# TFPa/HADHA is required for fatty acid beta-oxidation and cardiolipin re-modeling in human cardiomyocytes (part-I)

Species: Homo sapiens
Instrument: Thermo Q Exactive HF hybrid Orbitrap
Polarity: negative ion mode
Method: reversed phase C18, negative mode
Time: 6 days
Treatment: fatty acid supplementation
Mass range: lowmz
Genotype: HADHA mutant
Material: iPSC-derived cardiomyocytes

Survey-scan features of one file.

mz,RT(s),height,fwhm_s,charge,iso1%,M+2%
665.5930,415,1.7e5,5,-,-,-
705.5677,415,1.5e5,5,1,59,-
212.0652,415,8.1e5,54,-,-,-
212.1321,416,8.0e5,5,-,-,-
654.5598,417,6.2e5,5,-,-,-
369.2409,417,5.0e5,13,-,-,-
778.5672,417,1.5e5,5,1,61,-
143.9904,417,1.4e5,5,-,-,-
212.0154,418,6.8e5,6,-,-,-
116.9713,418,2.2e5,21,-,-,-
395.2658,418,1.5e5,13,-,-,-
243.9531,418,1.3e5,5,-,-,-
209.0041,419,1.3e5,16,-,-,-
212.9262,420,2.0e5,4,-,-,-
211.2277,420,2.0e5,6,-,-,-
119.9458,420,3.4e5,10,-,-,-
220.0197,420,1.7e5,13,-,-,-
291.0075,420,1.3e5,19,-,-,-
121.9429,420,1.3e5,7,-,-,-
368.2473,420,2.8e5,13,-,-,-
212.1300,422,7.9e5,4,-,-,-
119.0239,423,2.5e5,18,-,-,-
145.0508,423,1.9e5,34,-,-,-
276.9918,423,1.6e5,13,-,-,-
167.0366,423,1.3e5,2,-,-,-
223.0279,423,6.5e5,3,-,-,-
106.0398,423,5.0e5,91,-,-,-
691.5531,423,3.7e5,5,1,52,-
240.0586,423,3.0e5,3,-,-,-
297.0470,423,2.4e5,3,-,-,-
749.5724,423,2.2e5,6,1,59,-
692.5952,423,2.1e5,3,-,-,-
709.5198,423,2.1e5,3,-,-,-
675.6163,423,1.7e5,3,-,-,-
163.6449,423,1.7e5,4,-,-,-
166.0396,423,1.6e5,4,-,-,-
788.5456,423,1.6e5,12,-,-,-
208.3537,423,1.5e5,6,-,-,-
683.5948,423,1.4e5,3,-,-,-
352.9781,423,1.2e5,4,-,-,-
705.5694,424,7.4e5,5,1,57,-
141.0000,424,5.5e5,52,-,-,-
162.9011,424,4.7e5,3,-,-,-
159.3972,424,4.3e5,3,-,-,-
730.5765,424,3.4e5,5,-,-,-
241.0562,424,3.0e5,3,-,-,-
677.6005,424,2.7e5,4,-,-,-
159.4014,424,2.5e5,3,-,-,-
162.9055,424,2.4e5,4,-,-,-
687.5576,424,2.3e5,3,1,28,-
163.1520,424,2.1e5,3,-,-,-
159.6482,424,1.7e5,3,-,-,-
814.5522,424,1.6e5,3,-,-,-
651.3038,424,1.6e5,2,-,-,-
156.8902,424,1.5e5,3,-,-,-
665.5845,424,1.4e5,3,-,-,-
383.1744,424,1.4e5,4,-,-,-
149.0085,424,1.4e5,3,-,-,-
824.5787,424,1.4e5,3,-,-,-
158.9381,424,1.3e5,4,-,-,-
650.5674,424,1.3e5,2,-,-,-
262.9762,424,1.2e5,2,-,-,-
212.0557,424,2.4e5,21,-,-,-
114.9351,424,2.2e5,14,-,-,-
676.5992,424,3.5e5,5,-,-,-
657.5888,424,2.7e5,5,-,-,-
838.5960,424,2.6e5,6,1,51,-
131.0352,424,1.4e5,2,-,-,-
108.0191,424,1.4e5,2,-,-,-
841.5742,425,1.5e5,3,-,-,-
212.0180,425,8.5e5,27,-,-,-
211.2285,425,2.9e5,2,-,-,-
212.9261,425,2.6e5,2,-,-,-
212.0524,426,1.4e5,5,-,-,-
121.0283,426,1.3e5,3,-,-,-
212.0152,427,6.9e5,2,-,-,-
132.0556,427,3.6e5,346,-,-,-
731.5831,427,3.1e5,6,-,-,-
270.9750,427,1.5e5,9,-,-,-
223.0198,427,1.2e5,6,-,-,-
700.6026,427,5.4e5,4,1,67,36
120.0555,427,4.4e5,251,-,-,-
724.6475,427,4.2e5,4,1,63,9
710.6316,427,2.2e5,4,1,50,-
717.5694,427,1.9e5,4,-,-,-
434.3384,427,1.8e5,6,-,-,-
824.6128,427,1.5e5,3,-,-,-
284.9906,427,1.5e5,6,-,-,-
698.6314,427,1.3e5,3,-,-,-
146.9649,428,9.8e5,3,-,-,-
115.9195,428,8.2e5,5,-,-,-
727.6217,428,3.8e5,4,1,46,-
157.0510,428,2.4e5,53,-,-,-
674.5869,428,1.6e5,3,-,-,-
102.9307,428,1.4e5,6,-,-,-
732.5888,428,1.8e5,5,-,-,-
160.9729,428,1.5e5,6,-,-,-
143.9904,428,1.5e5,6,-,-,-
668.5765,429,1.7e5,4,-,-,-
695.5955,429,1.6e5,4,1,57,-
